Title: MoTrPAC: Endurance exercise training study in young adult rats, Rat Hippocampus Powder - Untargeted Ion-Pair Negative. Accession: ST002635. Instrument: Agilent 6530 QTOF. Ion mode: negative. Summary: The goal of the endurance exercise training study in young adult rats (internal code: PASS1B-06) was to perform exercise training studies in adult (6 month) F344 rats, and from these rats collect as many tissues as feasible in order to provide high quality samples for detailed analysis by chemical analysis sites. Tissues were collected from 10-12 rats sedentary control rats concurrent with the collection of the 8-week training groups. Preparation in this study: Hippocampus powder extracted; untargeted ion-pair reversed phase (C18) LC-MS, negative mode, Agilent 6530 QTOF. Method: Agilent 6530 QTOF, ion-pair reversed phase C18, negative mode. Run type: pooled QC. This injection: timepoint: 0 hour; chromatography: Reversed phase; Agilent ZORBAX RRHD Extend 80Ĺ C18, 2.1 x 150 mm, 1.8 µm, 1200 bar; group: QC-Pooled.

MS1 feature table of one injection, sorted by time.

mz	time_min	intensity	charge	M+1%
1115.992	11.01	1.0e3	-	-
940.001	11.06	2.4e3	-	-
194.989	11.20	3.0e3	-	-
100.934	11.20	1.7e3	-	-
130.993	11.20	1.4e3	-	-
178.978	11.21	3.0e3	-	-
443.183	11.21	2.0e3	-	-
84.991	11.21	1.9e3	-	-
241.011	11.21	1.7e3	-	-
459.194	11.21	1.1e3	-	-
377.190	11.23	1.6e3	-	-
945.132	11.23	1.2e3	1	41
1146.067	11.24	2.9e3	1	36
116.928	11.24	1.1e3	-	-
327.196	11.26	2.7e3	-	-
112.986	11.26	2.5e3	-	-
1129.088	11.26	1.1e3	1	57
226.994	11.28	2.4e3	-	-
1093.662	11.28	2.0e3	1	55
838.129	11.28	1.7e3	1	39
1168.052	11.28	1.3e3	1	44
1131.105	11.28	1.3e3	1	54
1082.167	11.29	2.6e3	1	47
1082.668	11.29	1.6e3	2	76
951.613	11.33	1.0e3	-	-
892.072	11.34	2.1e3	1	24
999.320	11.34	1.8e3	1	38
1084.296	11.34	1.1e3	1	35
908.046	11.36	1.5e3	-	-
739.173	11.36	1.1e3	-	-
930.027	11.38	1.1e3	1	37
1015.003	11.38	1.0e3	-	-
1149.978	11.39	4.8e3	1	31
259.000	11.39	1.4e3	-	-
132.924	11.44	2.6e3	-	-
1033.990	11.46	1.4e3	-	-
830.099	11.48	3.0e3	1	28
115.921	11.49	2.1e3	-	-
372.214	11.51	3.3e3	1	19
366.265	11.51	2.4e3	1	37
395.150	11.51	1.4e3	-	-
399.323	11.53	2.0e3	1	38
231.944	11.53	1.8e3	-	-
339.303	11.53	1.5e3	-	-
910.151	11.53	1.2e3	1	46
402.298	11.54	1.8e3	1	41
612.250	11.56	1.2e3	-	-
477.184	11.66	2.4e3	1	20
168.989	11.68	1.5e3	-	-
940.002	11.69	1.6e3	-	-
259.002	11.74	1.2e3	-	-
201.023	11.76	2.0e3	-	-
119.036	11.79	1.1e3	-	-
357.313	11.83	1.5e3	-	-
485.334	11.88	1.2e3	-	-
244.986	11.91	2.3e3	-	-
316.921	11.93	1.7e3	-	-
180.990	11.93	1.5e3	-	-
339.301	11.94	3.7e3	1	37
343.259	11.94	1.0e3	-	-
826.787	11.96	1.8e3	-	-
276.992	11.96	1.5e3	-	-
1081.719	11.98	2.1e3	-	-
911.763	11.98	1.8e3	-	-
509.189	11.98	1.0e3	-	-
571.853	11.99	1.7e3	-	-
656.831	11.99	1.7e3	-	-
808.597	11.99	1.2e3	-	-
1101.983	11.99	1.0e3	-	-
432.271	12.09	2.6e3	1	35
996.741	12.09	1.7e3	-	-
486.876	12.09	1.5e3	-	-
401.899	12.11	1.8e3	-	-
1141.343	12.13	3.1e3	1	70
836.151	12.13	1.1e3	-	-
1163.324	12.14	1.9e3	-	-
231.944	12.14	1.3e3	-	-
1165.323	12.14	1.1e3	-	-
741.808	12.16	2.1e3	-	-
1166.696	12.16	1.6e3	-	-
59.015	12.21	2.8e3	-	-
469.028	12.21	1.7e3	-	-
554.006	12.21	1.3e3	-	-
633.031	12.21	1.1e3	-	-
629.993	12.26	1.3e3	-	-
545.015	12.28	2.5e3	-	-
587.005	12.28	2.1e3	-	-
539.000	12.28	1.7e3	-	-
547.990	12.28	1.7e3	-	-
498.984	12.28	1.6e3	-	-
276.992	12.28	1.5e3	-	-
430.329	12.28	1.4e3	1	36
671.982	12.28	1.3e3	-	-
709.024	12.28	1.2e3	-	-
510.950	12.28	1.1e3	-	-
627.020	12.29	1.9e3	-	-
465.987	12.29	1.7e3	-	-
589.979	12.29	1.7e3	-	-
580.988	12.29	1.5e3	-	-
541.980	12.29	1.2e3	-	-
662.993	12.29	1.2e3	-	-
381.010	12.31	1.4e3	-	-
669.010	12.31	1.3e3	-	-
456.995	12.31	1.2e3	-	-
262.976	12.31	1.1e3	-	-
583.962	12.31	1.1e3	-	-
703.005	12.31	1.0e3	-	-
507.975	12.33	1.5e3	-	-
422.998	12.33	1.1e3	-	-
225.927	12.36	2.7e3	-	-
505.001	12.36	1.9e3	1	43
217.005	12.36	1.6e3	-	-
310.904	12.36	1.0e3	-	-
299.006	12.36	1.0e3	-	-
463.012	12.38	3.0e3	-	-
414.261	12.46	2.2e3	1	41
1160.681	12.54	1.1e3	-	-
294.982	12.56	1.6e3	-	-
511.016	12.63	1.2e3	-	-
820.768	12.63	1.1e3	-	-
484.375	12.66	1.6e3	-	-
512.269	12.66	1.4e3	-	-
589.019	12.71	1.0e3	-	-
1033.989	12.76	1.3e3	-	-
645.033	12.79	1.1e3	-	-
719.034	12.79	1.0e3	-	-
472.003	12.82	1.3e3	-	-
655.043	12.82	1.1e3	-	-
669.041	12.86	1.0e3	-	-
783.081	12.89	1.0e3	-	-
671.033	12.94	1.5e3	-	-
653.033	12.94	1.1e3	-	-
589.033	12.94	1.0e3	-	-
611.025	12.94	1.0e3	-	-
803.044	12.96	1.3e3	-	-
735.036	12.97	1.2e3	-	-
585.040	12.97	1.2e3	-	-
665.026	12.97	1.1e3	-	-
558.327	12.99	2.4e3	1	35
555.353	12.99	1.8e3	-	-
767.050	12.99	1.1e3	-	-
599.016	12.99	1.1e3	-	-
593.034	13.01	1.6e3	-	-
759.041	13.01	1.0e3	-	-
713.039	13.02	1.4e3	-	-
677.029	13.02	1.3e3	1	65
595.030	13.02	1.2e3	-	-
741.033	13.02	1.1e3	-	-
783.062	13.04	1.5e3	-	-
703.031	13.04	1.4e3	-	-
611.043	13.04	1.1e3	-	-
739.024	13.06	1.4e3	-	-
747.049	13.06	1.4e3	-	-
579.026	13.06	1.1e3	-	-
833.022	13.06	1.0e3	-	-
690.037	13.06	1.0e3	-	-
617.034	13.07	1.6e3	-	-
885.043	13.07	1.2e3	-	-
542.332	13.07	1.1e3	-	-
587.016	13.07	1.1e3	-	-
813.031	13.07	1.1e3	-	-
401.338	13.09	1.4e3	-	-
655.047	13.09	1.1e3	-	-
251.095	13.09	1.0e3	-	-
605.042	13.09	1.0e3	-	-
653.044	13.11	1.6e3	-	-
683.031	13.11	1.5e3	-	-
753.037	13.11	1.4e3	-	-
715.033	13.11	1.4e3	-	-
744.045	13.11	1.0e3	-	-
825.055	13.11	1.0e3	-	-
615.039	13.12	2.1e3	-	-
625.038	13.12	1.6e3	-	-
769.043	13.12	1.4e3	-	-
801.038	13.12	1.4e3	-	-
859.039	13.12	1.1e3	-	-
555.030	13.12	1.0e3	-	-
737.040	13.14	1.8e3	1	39
695.025	13.14	1.6e3	1	58
645.038	13.14	1.6e3	-	-
687.047	13.14	1.4e3	-	-
457.180	13.14	1.0e3	-	-
378.153	13.16	2.4e3	-	-
356.171	13.16	2.1e3	-	-
293.176	13.16	1.9e3	-	-
375.178	13.16	1.9e3	-	-
811.031	13.16	1.4e3	-	-
460.157	13.16	1.2e3	-	-
699.038	13.16	1.2e3	-	-
849.045	13.16	1.2e3	-	-
603.037	13.16	1.0e3	-	-
609.028	13.17	1.4e3	-	-
663.044	13.17	1.1e3	-	-
632.017	13.17	1.0e3	-	-
783.049	13.19	1.4e3	-	-
693.043	13.19	1.3e3	-	-
611.034	13.19	1.3e3	-	-
587.028	13.19	1.2e3	-	-
897.033	13.19	1.2e3	-	-
676.033	13.19	1.1e3	-	-
567.019	13.19	1.0e3	-	-
831.033	13.21	1.4e3	-	-
871.031	13.21	1.3e3	-	-
657.042	13.22	1.9e3	-	-
817.050	13.22	1.5e3	-	-
815.046	13.22	1.4e3	-	-
971.065	13.22	1.1e3	-	-
745.047	13.24	1.7e3	1	61
799.046	13.24	1.7e3	-	-
743.037	13.24	1.7e3	-	-
639.030	13.24	1.6e3	-	-
715.051	13.24	1.5e3	-	-
607.042	13.24	1.1e3	-	-
929.064	13.24	1.0e3	-	-
695.043	13.26	2.1e3	-	-
699.052	13.26	1.6e3	-	-
861.050	13.26	1.5e3	-	-
777.036	13.26	1.5e3	1	62
649.030	13.26	1.4e3	-	-
865.047	13.26	1.4e3	-	-
623.033	13.26	1.4e3	-	-
761.036	13.26	1.4e3	-	-
605.027	13.26	1.3e3	-	-
607.028	13.26	1.2e3	-	-
660.042	13.26	1.1e3	-	-
939.039	13.26	1.1e3	-	-
565.041	13.26	1.1e3	-	-
772.037	13.26	1.1e3	-	-
718.031	13.26	1.0e3	-	-
747.040	13.27	1.9e3	-	-
855.043	13.27	1.8e3	-	-
793.047	13.27	1.5e3	-	-
387.027	13.27	1.5e3	-	-
581.026	13.27	1.4e3	-	-
619.036	13.27	1.4e3	-	-
595.031	13.27	1.4e3	-	-
635.035	13.27	1.3e3	-	-
589.042	13.27	1.1e3	-	-
577.029	13.27	1.1e3	-	-
665.040	13.29	2.0e3	-	-
717.036	13.29	1.9e3	-	-
777.046	13.29	1.9e3	-	-
707.040	13.29	1.8e3	-	-
871.045	13.29	1.6e3	1	45
615.028	13.29	1.5e3	-	-
879.048	13.29	1.5e3	-	-
881.050	13.29	1.5e3	-	-
597.033	13.29	1.4e3	-	-
915.045	13.29	1.2e3	-	-
893.039	13.29	1.1e3	-	-
722.043	13.29	1.0e3	-	-
676.044	13.31	1.1e3	-	-
845.042	13.32	1.5e3	-	-
621.036	13.32	1.3e3	-	-
885.043	13.32	1.2e3	-	-
941.056	13.32	1.1e3	-	-
804.044	13.32	1.0e3	-	-
739.038	13.34	2.2e3	-	-
625.030	13.34	1.8e3	-	-
809.046	13.34	1.8e3	-	-
619.026	13.34	1.7e3	1	52
949.053	13.34	1.2e3	-	-
834.055	13.34	1.2e3	-	-
748.044	13.34	1.1e3	-	-
718.049	13.34	1.1e3	-	-
733.038	13.36	2.3e3	-	-
705.044	13.36	2.0e3	-	-
671.036	13.36	1.7e3	-	-
781.048	13.36	1.6e3	-	-
911.040	13.36	1.5e3	-	-
583.032	13.36	1.5e3	-	-
720.044	13.36	1.4e3	-	-
710.050	13.36	1.3e3	-	-
943.048	13.36	1.2e3	-	-
921.066	13.36	1.2e3	-	-
555.016	13.36	1.0e3	-	-
815.048	13.37	2.2e3	-	-
651.027	13.37	2.0e3	-	-
673.043	13.37	1.7e3	1	59
807.054	13.37	1.7e3	-	-
903.051	13.37	1.6e3	1	68
889.063	13.37	1.5e3	-	-
929.050	13.37	1.3e3	-	-
957.059	13.37	1.2e3	-	-
696.050	13.37	1.2e3	-	-
547.019	13.37	1.1e3	-	-
955.054	13.37	1.1e3	-	-
650.021	13.37	1.1e3	-	-
709.037	13.39	2.4e3	-	-
693.041	13.39	2.4e3	1	56
677.036	13.39	2.2e3	1	68
683.037	13.39	2.0e3	-	-
797.038	13.39	1.8e3	-	-
711.044	13.39	1.8e3	-	-
627.031	13.39	1.7e3	-	-
611.022	13.39	1.7e3	-	-
919.051	13.39	1.6e3	-	-
643.035	13.39	1.6e3	-	-
551.029	13.39	1.4e3	-	-
862.055	13.39	1.4e3	-	-
937.064	13.39	1.2e3	-	-
591.026	13.39	1.2e3	-	-
541.020	13.39	1.1e3	-	-
754.057	13.39	1.0e3	-	-
741.047	13.41	2.3e3	-	-
777.036	13.41	2.1e3	-	-
837.054	13.41	2.0e3	-	-
883.049	13.41	1.8e3	-	-
661.035	13.41	1.7e3	-	-
885.056	13.41	1.7e3	-	-
877.054	13.41	1.6e3	-	-
879.060	13.41	1.5e3	-	-
792.046	13.41	1.5e3	-	-
692.046	13.41	1.3e3	-	-
648.038	13.41	1.1e3	-	-
642.043	13.41	1.0e3	-	-
810.066	13.41	1.0e3	-	-
727.034	13.42	2.7e3	-	-
697.038	13.42	2.2e3	-	-
823.041	13.42	2.1e3	-	-
867.052	13.42	1.8e3	-	-
645.032	13.42	1.6e3	-	-
449.152	13.42	1.4e3	-	-
714.033	13.42	1.4e3	-	-
915.059	13.42	1.4e3	-	-
686.023	13.42	1.3e3	-	-
963.065	13.42	1.2e3	1	64
708.035	13.42	1.2e3	-	-
762.042	13.42	1.1e3	-	-
770.059	13.42	1.1e3	-	-
143.992	13.42	1.0e3	-	-
514.285	13.44	2.6e3	-	-
813.049	13.44	2.3e3	-	-
745.040	13.44	2.1e3	-	-
458.241	13.44	1.9e3	-	-
667.043	13.44	1.9e3	-	-
907.050	13.44	1.5e3	-	-
939.056	13.44	1.2e3	-	-
830.062	13.44	1.1e3	-	-
701.035	13.46	2.3e3	-	-
803.047	13.46	2.2e3	-	-
699.031	13.46	2.2e3	-	-
703.041	13.46	1.9e3	-	-
758.049	13.46	1.8e3	-	-
899.054	13.46	1.8e3	-	-
629.036	13.46	1.8e3	-	-
691.041	13.46	1.8e3	-	-
716.047	13.46	1.5e3	-	-
585.017	13.46	1.5e3	-	-
599.011	13.46	1.4e3	-	-
766.043	13.46	1.2e3	-	-
734.047	13.46	1.2e3	-	-
943.070	13.46	1.0e3	-	-
824.062	13.46	1.0e3	-	-
316.921	13.47	2.4e3	-	-
555.354	13.47	2.4e3	1	55
863.054	13.47	2.3e3	-	-
743.047	13.47	2.1e3	-	-
827.048	13.47	2.0e3	-	-
655.024	13.47	1.5e3	-	-
929.061	13.47	1.4e3	-	-
947.065	13.47	1.3e3	-	-
698.036	13.47	1.2e3	-	-
921.053	13.47	1.2e3	-	-
660.033	13.47	1.1e3	-	-
965.085	13.47	1.1e3	-	-
505.008	13.47	1.0e3	-	-
729.040	13.49	2.4e3	1	54
751.038	13.49	2.4e3	-	-
695.035	13.49	2.3e3	-	-
735.047	13.49	2.3e3	-	-
839.050	13.49	2.2e3	-	-
789.054	13.49	2.0e3	-	-
719.036	13.49	1.9e3	-	-
861.055	13.49	1.8e3	-	-
895.054	13.49	1.8e3	-	-
776.055	13.49	1.6e3	-	-
913.064	13.49	1.6e3	-	-
587.017	13.49	1.5e3	-	-
796.057	13.49	1.5e3	-	-
824.053	13.49	1.4e3	-	-
927.063	13.49	1.3e3	-	-
649.037	13.49	1.3e3	-	-
611.033	13.49	1.1e3	-	-
682.046	13.49	1.1e3	-	-
747.039	13.51	2.6e3	-	-
757.040	13.51	2.5e3	-	-
633.035	13.51	2.4e3	-	-
853.050	13.51	2.4e3	-	-
711.036	13.51	2.3e3	-	-
855.053	13.51	2.0e3	-	-
775.040	13.51	2.0e3	-	-
709.045	13.51	1.9e3	-	-
887.056	13.51	1.8e3	-	-
891.054	13.51	1.6e3	-	-
881.047	13.51	1.6e3	-	-
643.031	13.51	1.5e3	-	-
613.022	13.51	1.4e3	-	-
848.053	13.51	1.3e3	-	-
511.019	13.51	1.3e3	-	-
